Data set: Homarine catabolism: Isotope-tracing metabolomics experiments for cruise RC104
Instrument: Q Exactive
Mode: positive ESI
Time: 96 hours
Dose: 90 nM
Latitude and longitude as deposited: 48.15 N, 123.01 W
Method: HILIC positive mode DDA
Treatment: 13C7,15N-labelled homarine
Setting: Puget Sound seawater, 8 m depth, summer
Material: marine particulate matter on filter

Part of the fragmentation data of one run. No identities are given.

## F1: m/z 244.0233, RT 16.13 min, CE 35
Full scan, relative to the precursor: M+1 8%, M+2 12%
{82.014, 5} / {100.025, 33} / {118.035, 25} / {179.981, 42} / {197.992, 100} / {202.997, 19} / {215.956, 10} / {221.008, 18} / {226.180, 3} / {233.966, 13} / {238.933, 8} / {238.946, 4} / {238.972, 14}

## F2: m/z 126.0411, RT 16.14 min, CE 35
{84.960, 17} / {101.025, 50} / {102.022, 100} / {103.026, 72} / {109.005, 61} / {114.915, 16} / {118.996, 13} / {119.036, 44} / {120.033, 80} / {121.015, 58} / {121.036, 55}

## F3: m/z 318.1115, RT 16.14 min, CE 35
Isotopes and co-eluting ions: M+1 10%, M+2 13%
{128.056, 3} / {201.006, 4} / {219.017, 9} / {230.033, 9} / {248.043, 37} / {254.033, 20} / {268.048, 6} / {270.064, 16} / {272.043, 17} / {272.080, 12} / {286.059, 4} / {288.074, 14} / {289.924, 12} / {290.090, 73} / {294.893, 3} / {294.927, 9} / {295.096, 70} / {312.902, 5} / {312.939, 3} / {313.106, 100} / {318.112, 14}

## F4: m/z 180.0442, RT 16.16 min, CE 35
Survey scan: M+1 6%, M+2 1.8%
{56.966, 54} / {97.992, 28} / {100.025, 6} / {116.002, 55} / {134.012, 100} / {134.999, 7} / {139.017, 5} / {152.023, 20} / {153.009, 8} / {156.981, 4} / {157.028, 12} / {174.991, 6} / {175.039, 3} / {176.025, 3}

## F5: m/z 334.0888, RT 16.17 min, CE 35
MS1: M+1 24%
{135.117, 5} / {159.203, 3} / {211.962, 4} / {216.984, 5} / {220.046, 4} / {223.905, 8} / {230.894, 4} / {270.046, 5} / {281.965, 4} / {286.041, 4} / {288.057, 100} / {304.052, 6} / {305.902, 6} / {306.068, 68} / {311.072, 14} / {328.903, 13} / {329.084, 11}

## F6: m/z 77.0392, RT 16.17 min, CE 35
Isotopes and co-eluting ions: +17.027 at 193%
{51.024, 90} / {54.988, 42} / {56.158, 36} / {56.508, 40} / {59.575, 50} / {61.336, 39} / {61.577, 41} / {64.503, 38} / {66.372, 53} / {66.443, 50} / {66.465, 45} / {69.241, 43} / {75.418, 47} / {77.039, 100}

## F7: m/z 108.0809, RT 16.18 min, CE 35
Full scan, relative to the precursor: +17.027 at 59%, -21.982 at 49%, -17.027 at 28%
{69.076, 2} / {69.079, 2} / {104.058, 2} / {108.081, 100}

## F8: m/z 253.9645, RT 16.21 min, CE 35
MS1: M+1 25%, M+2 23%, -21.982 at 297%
{57.968, 4} / {95.920, 4} / {150.142, 4} / {187.963, 5} / {189.012, 5} / {207.093, 4} / {212.938, 100} / {230.949, 99} / {248.947, 25} / {253.965, 17}

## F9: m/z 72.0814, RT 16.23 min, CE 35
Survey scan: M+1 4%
{55.055, 13} / {57.058, 4} / {72.081, 100}

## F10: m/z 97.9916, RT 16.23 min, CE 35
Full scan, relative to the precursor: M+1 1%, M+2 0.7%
{56.966, 100}

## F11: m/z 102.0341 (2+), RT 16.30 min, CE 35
{56.050, 4} / {56.965, 43} / {58.066, 10} / {58.505, 6} / {59.061, 5} / {60.045, 4} / {60.958, 100} / {67.510, 13} / {70.013, 9} / {74.061, 23} / {74.097, 24} / {75.292, 4} / {76.516, 9} / {79.018, 56} / {84.045, 5} / {85.893, 4} / {88.024, 35} / {90.526, 6} / {97.008, 20} / {120.024, 5} / {127.227, 4} / {165.496, 4}

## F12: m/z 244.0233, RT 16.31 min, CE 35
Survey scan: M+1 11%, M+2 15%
{82.014, 5} / {100.025, 33} / {118.035, 25} / {179.981, 41} / {197.992, 100} / {202.997, 14} / {215.956, 13} / {218.959, 11} / {221.008, 18} / {226.180, 5} / {232.967, 4} / {233.967, 15} / {238.935, 8} / {238.945, 7} / {238.972, 14} / {244.024, 3}

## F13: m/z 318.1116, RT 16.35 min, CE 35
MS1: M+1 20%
{128.056, 6} / {201.007, 6} / {219.017, 8} / {220.076, 7} / {230.034, 12} / {248.044, 46} / {254.033, 23} / {268.049, 10} / {270.064, 20} / {272.043, 13} / {272.080, 15} / {288.074, 15} / {288.923, 6} / {289.922, 14} / {290.090, 74} / {294.926, 14} / {295.096, 69} / {307.934, 4} / {312.903, 9} / {312.939, 5} / {313.106, 100} / {318.112, 13}

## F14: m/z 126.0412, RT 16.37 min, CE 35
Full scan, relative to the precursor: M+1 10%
{56.891, 19} / {64.953, 14} / {68.094, 16} / {74.061, 15} / {76.026, 17} / {85.063, 14} / {96.877, 17} / {101.025, 71} / {102.022, 100} / {103.026, 69} / {105.067, 17} / {109.005, 61} / {119.036, 59} / {120.033, 78} / {121.015, 68} / {121.036, 51}

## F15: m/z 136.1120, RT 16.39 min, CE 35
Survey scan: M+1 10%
{121.089, 2} / {136.112, 100}

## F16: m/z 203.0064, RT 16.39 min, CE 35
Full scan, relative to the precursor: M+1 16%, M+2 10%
{82.014, 10} / {100.025, 76} / {118.035, 50} / {123.040, 5} / {128.953, 11} / {156.975, 20} / {161.096, 4} / {174.985, 27} / {179.981, 60} / {179.990, 74} / {197.991, 100} / {198.001, 53} / {203.006, 10}

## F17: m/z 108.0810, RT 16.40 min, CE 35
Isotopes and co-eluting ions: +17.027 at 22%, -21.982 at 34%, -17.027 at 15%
{50.545, 2} / {53.256, 2} / {60.588, 2} / {62.589, 2} / {78.821, 2} / {98.141, 2} / {99.150, 2} / {108.081, 100}

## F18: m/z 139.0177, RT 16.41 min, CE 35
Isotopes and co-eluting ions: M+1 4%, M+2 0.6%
{56.966, 100} / {57.958, 8} / {72.938, 9} / {72.984, 10} / {73.056, 8} / {73.058, 9} / {91.051, 8} / {97.992, 23} / {116.002, 23} / {132.833, 8}

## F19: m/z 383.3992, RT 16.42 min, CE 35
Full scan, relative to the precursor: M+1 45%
{59.928, 41} / {67.066, 36} / {71.876, 44} / {73.983, 43} / {76.963, 45} / {123.873, 47} / {169.203, 43} / {193.134, 54} / {248.947, 52} / {266.957, 100} / {267.958, 46} / {270.019, 45} / {290.922, 74} / {310.906, 60}

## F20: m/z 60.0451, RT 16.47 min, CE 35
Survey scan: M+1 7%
{60.045, 100} / {60.058, 26} / {60.064, 76}

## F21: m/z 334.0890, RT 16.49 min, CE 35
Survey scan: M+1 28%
{93.951, 4} / {125.126, 4} / {181.951, 4} / {214.259, 42} / {214.272, 15} / {216.983, 4} / {219.205, 4} / {231.012, 5} / {243.958, 4} / {249.235, 5} / {270.048, 5} / {286.041, 12} / {288.057, 100} / {301.975, 10} / {304.052, 7} / {305.901, 6} / {306.068, 76} / {310.903, 6} / {311.074, 12} / {324.078, 6} / {328.904, 17} / {329.086, 9}

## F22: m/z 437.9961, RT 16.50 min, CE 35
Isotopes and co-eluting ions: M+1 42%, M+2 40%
{89.060, 50} / {126.061, 54} / {138.905, 57} / {154.952, 52} / {199.913, 49} / {204.096, 48} / {274.960, 100} / {334.273, 56} / {364.097, 48}

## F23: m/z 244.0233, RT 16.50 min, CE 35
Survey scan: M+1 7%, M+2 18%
{82.014, 5} / {100.025, 35} / {118.035, 32} / {179.981, 45} / {179.991, 6} / {197.992, 100} / {202.997, 16} / {203.007, 3} / {215.956, 18} / {215.966, 4} / {221.008, 19} / {226.180, 6} / {233.967, 20} / {238.934, 7} / {238.946, 12} / {238.972, 12}

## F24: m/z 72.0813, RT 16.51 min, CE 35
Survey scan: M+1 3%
{55.055, 14} / {56.050, 1} / {57.058, 4} / {72.081, 100}

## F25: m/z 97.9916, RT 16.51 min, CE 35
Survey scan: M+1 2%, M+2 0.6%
{56.966, 100}

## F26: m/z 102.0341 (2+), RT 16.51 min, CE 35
{56.965, 51} / {58.066, 12} / {59.061, 7} / {60.958, 100} / {67.510, 12} / {69.342, 3} / {70.013, 5} / {74.061, 24} / {74.097, 20} / {75.500, 4} / {75.534, 3} / {76.516, 10} / {79.018, 46} / {84.045, 6} / {88.024, 37} / {90.491, 3} / {90.526, 5} / {97.008, 20} / {99.532, 4} / {105.022, 3} / {120.024, 6} / {149.772, 3}

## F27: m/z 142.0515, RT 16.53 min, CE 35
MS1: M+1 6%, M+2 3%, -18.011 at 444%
{91.100, 14} / {96.053, 19} / {119.036, 19} / {136.996, 100}

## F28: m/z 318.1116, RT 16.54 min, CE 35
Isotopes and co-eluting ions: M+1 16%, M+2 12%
{128.056, 4} / {201.007, 6} / {219.017, 14} / {230.033, 14} / {248.044, 51} / {254.033, 30} / {268.049, 9} / {270.064, 21} / {272.043, 15} / {272.079, 14} / {286.059, 5} / {288.075, 18} / {289.923, 18} / {290.090, 77} / {294.929, 11} / {295.096, 77} / {312.903, 6} / {313.106, 100} / {318.112, 14}

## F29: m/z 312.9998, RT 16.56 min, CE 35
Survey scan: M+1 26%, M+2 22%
{91.055, 100} / {126.957, 12} / {134.999, 12} / {149.024, 43} / {153.009, 29} / {158.015, 37} / {162.840, 12} / {165.133, 13} / {176.026, 49} / {181.031, 17} / {181.950, 11} / {199.041, 21} / {216.829, 30} / {216.842, 43} / {241.013, 12} / {271.931, 15} / {280.258, 11} / {286.908, 31} / {289.902, 12} / {289.942, 16} / {301.997, 18} / {304.917, 26}

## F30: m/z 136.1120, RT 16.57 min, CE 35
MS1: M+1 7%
{121.089, 2} / {136.112, 100}

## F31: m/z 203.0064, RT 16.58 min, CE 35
{82.014, 10} / {100.025, 85} / {118.035, 55} / {123.040, 4} / {128.954, 12} / {141.051, 4} / {156.975, 24} / {161.096, 5} / {174.985, 32} / {179.981, 60} / {179.991, 84} / {197.992, 100} / {198.001, 58} / {203.007, 11}

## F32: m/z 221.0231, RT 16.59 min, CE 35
{84.081, 7} / {100.025, 7} / {118.035, 10} / {136.046, 4} / {156.981, 13} / {162.099, 16} / {174.984, 6} / {174.986, 4} / {174.991, 18} / {179.963, 3} / {179.981, 11} / {179.990, 7} / {192.949, 7} / {194.940, 100} / {197.974, 10} / {197.992, 21} / {198.001, 6} / {200.118, 3} / {202.997, 5} / {212.951, 23} / {215.076, 33} / {216.012, 3}

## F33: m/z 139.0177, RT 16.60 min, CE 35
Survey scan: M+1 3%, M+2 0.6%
{56.966, 100} / {58.030, 8} / {61.985, 8} / {73.056, 6} / {91.010, 7} / {97.992, 14} / {116.002, 19} / {121.889, 7} / {124.988, 7} / {134.012, 18}

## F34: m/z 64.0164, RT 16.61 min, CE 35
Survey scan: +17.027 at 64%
{51.739, 100} / {55.591, 88} / {61.352, 82}

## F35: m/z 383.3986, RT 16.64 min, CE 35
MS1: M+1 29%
{63.890, 36} / {72.062, 40} / {193.133, 63} / {248.947, 35} / {266.957, 100} / {267.958, 35} / {268.148, 37} / {293.953, 34} / {311.906, 53} / {316.874, 39} / {334.915, 38}

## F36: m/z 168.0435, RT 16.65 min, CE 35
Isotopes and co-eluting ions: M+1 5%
{84.012, 10} / {101.025, 3} / {102.022, 91} / {119.036, 4} / {120.033, 74} / {122.012, 38} / {125.038, 9} / {127.017, 3} / {140.022, 22} / {143.048, 6} / {145.028, 100} / {163.020, 10} / {163.038, 39} / {163.045, 5} / {168.043, 10}

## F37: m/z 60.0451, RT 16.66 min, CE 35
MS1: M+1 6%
{60.045, 100} / {60.058, 25} / {60.064, 77}

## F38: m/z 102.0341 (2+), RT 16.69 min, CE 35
{56.050, 4} / {56.966, 43} / {58.066, 7} / {58.505, 4} / {60.958, 100} / {66.451, 5} / {67.511, 14} / {69.272, 3} / {70.013, 6} / {72.231, 3} / {74.061, 21} / {74.097, 21} / {76.516, 10} / {79.018, 45} / {84.045, 4} / {85.238, 3} / {88.024, 32} / {90.526, 7} / {97.008, 23} / {99.532, 5} / {120.024, 4} / {157.302, 3}

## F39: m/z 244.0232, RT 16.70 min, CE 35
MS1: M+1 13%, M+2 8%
{100.025, 34} / {118.035, 33} / {179.981, 47} / {197.992, 100} / {202.997, 13} / {214.955, 3} / {215.956, 14} / {215.966, 3} / {220.923, 4} / {220.934, 4} / {221.008, 14} / {226.180, 6} / {233.967, 16} / {238.934, 11} / {238.945, 11} / {238.973, 14}

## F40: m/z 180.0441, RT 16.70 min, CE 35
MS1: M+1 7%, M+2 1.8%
{56.966, 50} / {97.992, 22} / {100.025, 3} / {116.002, 51} / {134.012, 100} / {134.999, 5} / {152.023, 23} / {153.009, 8} / {156.981, 6} / {157.028, 11} / {174.985, 5} / {174.992, 5}

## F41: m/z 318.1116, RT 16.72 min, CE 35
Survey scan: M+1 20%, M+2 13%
{128.056, 4} / {201.006, 7} / {219.017, 12} / {224.945, 3} / {230.033, 13} / {248.043, 42} / {254.033, 22} / {268.049, 11} / {270.064, 23} / {272.043, 14} / {272.080, 13} / {286.059, 4} / {288.075, 14} / {289.923, 12} / {290.090, 62} / {294.895, 4} / {294.928, 8} / {295.096, 65} / {312.902, 8} / {312.938, 4} / {313.106, 100} / {318.112, 16}

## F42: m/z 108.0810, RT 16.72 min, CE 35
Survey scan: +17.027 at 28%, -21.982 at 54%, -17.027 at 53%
{69.617, 2} / {72.240, 2} / {85.543, 2} / {101.496, 2} / {108.081, 100}

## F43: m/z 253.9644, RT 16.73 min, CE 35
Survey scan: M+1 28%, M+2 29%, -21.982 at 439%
{113.030, 4} / {162.818, 4} / {212.938, 89} / {222.122, 3} / {230.949, 100} / {248.947, 35} / {249.076, 4} / {253.964, 12}

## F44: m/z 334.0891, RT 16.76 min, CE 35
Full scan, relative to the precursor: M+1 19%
{56.966, 5} / {81.070, 4} / {99.092, 4} / {117.059, 5} / {181.075, 4} / {213.035, 5} / {234.994, 6} / {286.042, 11} / {288.057, 100} / {304.052, 12} / {305.901, 6} / {306.067, 78} / {311.073, 14} / {328.903, 13} / {329.084, 11}

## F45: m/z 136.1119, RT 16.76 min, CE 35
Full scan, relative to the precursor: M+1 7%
{121.089, 2} / {136.112, 100}

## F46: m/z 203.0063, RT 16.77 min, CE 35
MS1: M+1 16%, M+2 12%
{82.014, 8} / {100.025, 78} / {118.035, 49} / {128.954, 13} / {156.975, 31} / {161.096, 4} / {174.985, 37} / {179.981, 57} / {179.991, 99} / {197.992, 100} / {198.001, 61} / {203.006, 13}

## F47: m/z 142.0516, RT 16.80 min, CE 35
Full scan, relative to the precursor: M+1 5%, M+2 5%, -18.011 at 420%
{64.072, 18} / {86.097, 21} / {96.053, 55} / {96.063, 22} / {101.884, 17} / {136.996, 100}

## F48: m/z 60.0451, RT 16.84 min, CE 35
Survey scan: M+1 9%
{60.045, 100} / {60.058, 26} / {60.064, 77}

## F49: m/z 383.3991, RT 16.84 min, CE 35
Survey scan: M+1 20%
{120.865, 39} / {166.070, 38} / {193.133, 65} / {236.962, 39} / {248.947, 68} / {266.957, 100} / {279.251, 45} / {334.920, 38} / {379.775, 41}

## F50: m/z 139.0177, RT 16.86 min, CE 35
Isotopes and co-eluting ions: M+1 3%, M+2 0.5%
{51.996, 5} / {56.965, 100} / {59.083, 6} / {68.059, 6} / {95.972, 6} / {97.992, 24} / {105.129, 7} / {116.002, 16} / {134.013, 9}

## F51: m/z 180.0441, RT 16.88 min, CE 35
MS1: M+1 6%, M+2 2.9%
{56.966, 53} / {97.992, 32} / {100.025, 4} / {116.002, 57} / {134.012, 100} / {134.999, 8} / {139.018, 6} / {152.023, 23} / {153.009, 8} / {156.981, 7} / {157.028, 13} / {174.984, 3} / {174.992, 8} / {175.039, 3}

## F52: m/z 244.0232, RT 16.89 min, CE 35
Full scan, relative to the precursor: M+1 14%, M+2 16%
{82.015, 5} / {100.025, 34} / {118.035, 28} / {179.981, 36} / {179.990, 6} / {197.992, 100} / {202.997, 14} / {203.983, 3} / {215.956, 16} / {215.967, 4} / {221.008, 16} / {226.107, 4} / {226.180, 6} / {233.967, 16} / {238.934, 9} / {238.945, 13} / {238.971, 17}

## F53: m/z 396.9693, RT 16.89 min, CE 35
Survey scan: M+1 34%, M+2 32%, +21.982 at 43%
{69.941, 57} / {99.988, 65} / {120.063, 59} / {166.019, 55} / {192.990, 98} / {201.946, 58} / {211.000, 74} / {216.005, 100} / {224.741, 70} / {224.751, 100} / {241.203, 56} / {267.316, 59} / {352.382, 64} / {370.897, 70}

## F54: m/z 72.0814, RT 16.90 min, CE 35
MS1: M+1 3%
{55.055, 14} / {57.058, 5} / {72.081, 100}

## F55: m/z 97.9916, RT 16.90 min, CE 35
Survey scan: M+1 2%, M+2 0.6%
{56.966, 100}

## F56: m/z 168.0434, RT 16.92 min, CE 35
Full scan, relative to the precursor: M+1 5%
{84.012, 9} / {100.025, 3} / {102.022, 83} / {120.033, 67} / {122.012, 35} / {125.038, 4} / {127.017, 3} / {140.022, 15} / {143.049, 7} / {145.028, 100} / {163.020, 9} / {163.038, 40} / {168.043, 13}

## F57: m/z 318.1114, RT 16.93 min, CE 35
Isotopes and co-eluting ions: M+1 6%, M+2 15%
{128.056, 3} / {146.066, 4} / {201.007, 4} / {216.830, 18} / {219.017, 12} / {230.033, 13} / {248.044, 45} / {254.033, 28} / {268.049, 10} / {270.064, 23} / {272.044, 12} / {272.080, 19} / {286.060, 5} / {288.075, 16} / {289.925, 12} / {290.090, 80} / {293.081, 4} / {294.929, 10} / {295.096, 74} / {312.902, 3} / {313.106, 100} / {318.112, 18}

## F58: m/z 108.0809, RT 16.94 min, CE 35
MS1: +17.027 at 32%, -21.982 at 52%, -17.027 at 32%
{60.992, 2} / {108.081, 100}

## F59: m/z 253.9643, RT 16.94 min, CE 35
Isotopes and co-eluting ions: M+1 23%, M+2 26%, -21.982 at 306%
{70.991, 3} / {132.971, 4} / {133.041, 4} / {188.770, 4} / {212.938, 90} / {230.949, 100} / {248.947, 23} / {253.965, 12}

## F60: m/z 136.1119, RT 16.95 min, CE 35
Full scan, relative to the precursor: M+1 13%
{121.089, 2} / {136.112, 100}

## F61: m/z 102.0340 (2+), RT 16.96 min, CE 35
{56.050, 6} / {56.965, 40} / {58.066, 7} / {59.061, 5} / {60.958, 100} / {67.511, 17} / {70.013, 5} / {72.158, 5} / {72.196, 4} / {74.061, 21} / {74.097, 28} / {75.327, 4} / {76.516, 10} / {79.018, 47} / {88.024, 39} / {90.526, 6} / {97.008, 24} / {98.274, 4} / {99.531, 5} / {120.024, 5} / {127.553, 4} / {132.288, 4}

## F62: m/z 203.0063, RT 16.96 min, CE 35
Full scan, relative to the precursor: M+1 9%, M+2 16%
{82.014, 8} / {100.025, 63} / {118.035, 42} / {123.040, 4} / {128.954, 14} / {144.927, 3} / {156.975, 26} / {161.096, 5} / {174.985, 34} / {179.981, 46} / {179.991, 100} / {197.992, 81} / {198.001, 63} / {203.007, 11}

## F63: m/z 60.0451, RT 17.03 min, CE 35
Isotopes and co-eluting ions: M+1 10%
{60.045, 100} / {60.058, 25} / {60.064, 74}
